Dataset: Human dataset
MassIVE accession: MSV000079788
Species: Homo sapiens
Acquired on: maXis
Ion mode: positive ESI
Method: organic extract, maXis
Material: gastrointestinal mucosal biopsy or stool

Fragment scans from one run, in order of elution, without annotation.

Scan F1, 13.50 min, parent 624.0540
INTENSE (>50%): 622.0484. MODERATE (10-50%): 540.0226. FAINT (<10%): 125.9952	186.9664	204.9756	230.9343	245.9495	247.9370	267.9494	269.9451	274.9388	288.9373	290.9364	291.9476	312.0157	329.9688	331.9637	333.9550	349.9733	351.9698	352.9569	353.9702	373.9723	393.9825	413.9927	415.9848	456.0001	457.9946	476.0112	477.0131	478.0016	479.0016	494.0170	541.0212	558.0298	624.0538.

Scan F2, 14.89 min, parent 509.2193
INTENSE (>50%): 327.2360. MODERATE (10-50%): 328.2403	343.2336	373.2390	374.2420	375.2386	439.1432	506.4853. FAINT (<10%): 159.9763	205.9601	213.0202	226.2668	238.9133	247.0498	252.0835	273.1567	281.2380	296.8190	328.2934	329.2485	336.8073	341.6996	351.2413	369.1908	371.1796	371.2179	372.2258	449.5219	464.2095	469.2727	505.3496	506.3486	507.1924	507.3399	507.4879	507.5416.

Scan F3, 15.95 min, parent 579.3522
INTENSE (>50%): 579.3492. MODERATE (10-50%): 176.9901	188.9290	203.9312	215.0208	287.0031	327.2261	373.2296	441.2371	445.0617. FAINT (<10%): 146.9101	158.9596	226.9513	228.1091	238.9466	243.0755	275.0510	278.0624	303.0866	309.0051	313.2089	315.1855	325.2301	331.1067	359.1213	359.1627	363.1404	396.1030	397.2511	399.1312	443.3022	445.1581	453.2300	521.4184	577.3468	577.3994.

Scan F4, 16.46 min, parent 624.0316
INTENSE (>50%): 622.0286. MODERATE (10-50%): 540.0055. FAINT (<10%): 269.9361	331.9542	351.9594	353.9545	393.9695	413.9760	415.9717	455.9853	457.9830	475.9914	477.9876	541.0092	558.0138	624.0313.

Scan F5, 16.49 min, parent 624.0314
INTENSE (>50%): 622.0287. MODERATE (10-50%): 540.0048. FAINT (<10%): 289.9422	331.9518	351.9586	393.9705	413.9748	415.9708	455.9856	475.9919	477.9871	541.0084	558.0142	624.0317.

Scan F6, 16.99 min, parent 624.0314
INTENSE (>50%): 622.0283. MODERATE (10-50%): 540.0035. FAINT (<10%): 289.9419	331.9529	351.9581	393.9688	413.9757	415.9715	455.9843	475.9917	477.9870	541.0059	558.0140	624.0314.

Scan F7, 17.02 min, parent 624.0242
INTENSE (>50%): 622.0214. MODERATE (10-50%): 539.9980. FAINT (<10%): 269.9316	331.9488	351.9543	353.9496	393.9642	413.9693	415.9674	455.9803	475.9858	477.9819	541.0005	558.0068	624.0236.
